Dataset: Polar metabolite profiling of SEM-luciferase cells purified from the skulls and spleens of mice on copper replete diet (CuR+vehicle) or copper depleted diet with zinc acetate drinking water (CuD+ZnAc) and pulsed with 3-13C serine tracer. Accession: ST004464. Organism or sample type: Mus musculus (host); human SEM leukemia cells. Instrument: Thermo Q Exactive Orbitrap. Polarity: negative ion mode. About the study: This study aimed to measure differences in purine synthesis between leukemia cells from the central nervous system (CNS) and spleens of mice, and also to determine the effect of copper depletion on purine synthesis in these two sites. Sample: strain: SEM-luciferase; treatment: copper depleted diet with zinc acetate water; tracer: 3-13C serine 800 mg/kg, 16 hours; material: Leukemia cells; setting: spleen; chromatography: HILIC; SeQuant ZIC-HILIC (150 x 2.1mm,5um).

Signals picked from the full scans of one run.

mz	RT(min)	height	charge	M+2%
487.095	6.24	8.4e5	-	-
125.025	6.24	7.7e5	-	-
149.046	6.24	6.5e5	-	-
114.937	6.24	6.3e5	-	-
379.979	6.24	6.0e5	-	-
215.020	6.24	5.0e5	-	-
126.020	6.24	4.8e5	-	-
233.048	6.24	4.6e5	-	-
291.975	6.24	4.4e5	-	-
493.082	6.24	3.9e5	-	-
279.037	6.24	3.5e5	-	-
389.072	6.24	3.2e5	-	-
179.035	6.24	2.8e5	-	-
367.008	6.24	2.7e5	-	-
277.057	6.26	2.0e6	-	-
304.038	6.26	1.9e6	-	-
287.059	6.26	1.7e6	-	-
479.087	6.26	1.5e6	1	-
277.038	6.26	7.0e5	-	-
202.049	6.26	5.9e5	-	-
435.080	6.26	5.7e5	-	-
286.063	6.26	5.0e5	-	-
213.041	6.26	4.5e5	-	-
193.012	6.26	3.3e5	-	-
163.040	6.26	2.8e5	-	-
471.100	6.26	2.8e5	-	-
201.041	6.28	3.3e6	1	-
169.015	6.28	1.7e6	-	-
100.004	6.28	1.3e6	-	-
212.076	6.28	9.1e5	-	-
151.062	6.28	7.9e5	-	-
292.032	6.28	6.2e5	-	-
213.002	6.28	4.6e5	-	-
143.019	6.28	4.5e5	-	-
283.044	6.28	4.0e5	-	-
109.030	6.28	2.7e5	-	-
595.995	6.28	2.2e5	-	-
153.020	6.30	1.7e6	-	-
100.986	6.30	1.1e6	-	-
143.035	6.30	5.9e5	-	-
194.992	6.30	5.7e5	-	-
325.068	6.30	2.9e5	-	-
341.197	6.30	2.9e5	-	-
226.040	6.30	2.8e5	-	-
437.075	6.30	2.7e5	-	-
128.007	6.30	2.7e5	-	-
164.072	6.30	2.5e5	-	-
216.016	6.32	1.1e6	-	-
135.045	6.32	5.7e5	-	-
547.112	6.32	4.1e5	-	-
276.073	6.32	4.0e5	-	-
139.004	6.32	3.9e5	-	-
115.040	6.32	3.1e5	-	-
475.090	6.32	2.4e5	-	-
378.135	6.34	1.1e6	-	-
593.119	6.34	6.0e5	-	-
207.030	6.34	4.7e5	-	-
294.180	6.34	4.6e5	-	-
454.093	6.34	3.5e5	-	-
503.196	6.34	3.1e5	-	-
155.035	6.34	2.6e5	-	-
181.015	6.34	2.5e5	-	-
112.004	6.34	2.3e5	-	-
139.994	6.34	2.1e5	-	-
227.202	6.36	5.6e5	-	-
478.089	6.36	5.2e5	-	-
137.025	6.36	5.2e5	-	-
143.072	6.36	3.9e5	-	-
244.055	6.36	3.9e5	-	-
136.993	6.36	2.9e5	-	-
171.067	6.36	2.1e5	-	-
283.265	6.38	2.6e6	1	-
297.154	6.38	2.4e6	-	-
269.213	6.38	4.6e5	-	-
549.987	6.38	3.9e5	-	-
394.932	6.38	3.3e5	-	-
156.031	6.38	3.2e5	-	-
200.986	6.38	3.1e5	-	-
422.005	6.38	3.1e5	-	-
205.072	6.38	3.0e5	-	-
212.024	6.38	2.5e5	-	-
295.068	6.38	2.5e5	-	-
327.191	6.38	2.4e5	-	-
206.164	6.38	2.3e5	-	-
157.124	6.40	1.2e6	-	-
106.041	6.40	1.2e6	-	-
474.088	6.40	7.7e5	-	-
225.041	6.40	7.0e5	-	-
217.036	6.40	5.9e5	-	-
143.108	6.40	5.6e5	-	-
820.575	6.40	3.8e5	-	-
183.000	6.40	3.7e5	-	-
219.969	6.40	3.5e5	-	-
419.066	6.40	2.9e5	-	-
170.994	6.42	1.0e6	-	-
134.048	6.42	9.0e5	-	-
152.981	6.42	8.9e5	-	-
575.108	6.42	5.2e5	-	-
292.068	6.42	3.7e5	-	-
326.189	6.43	1.7e6	-	-
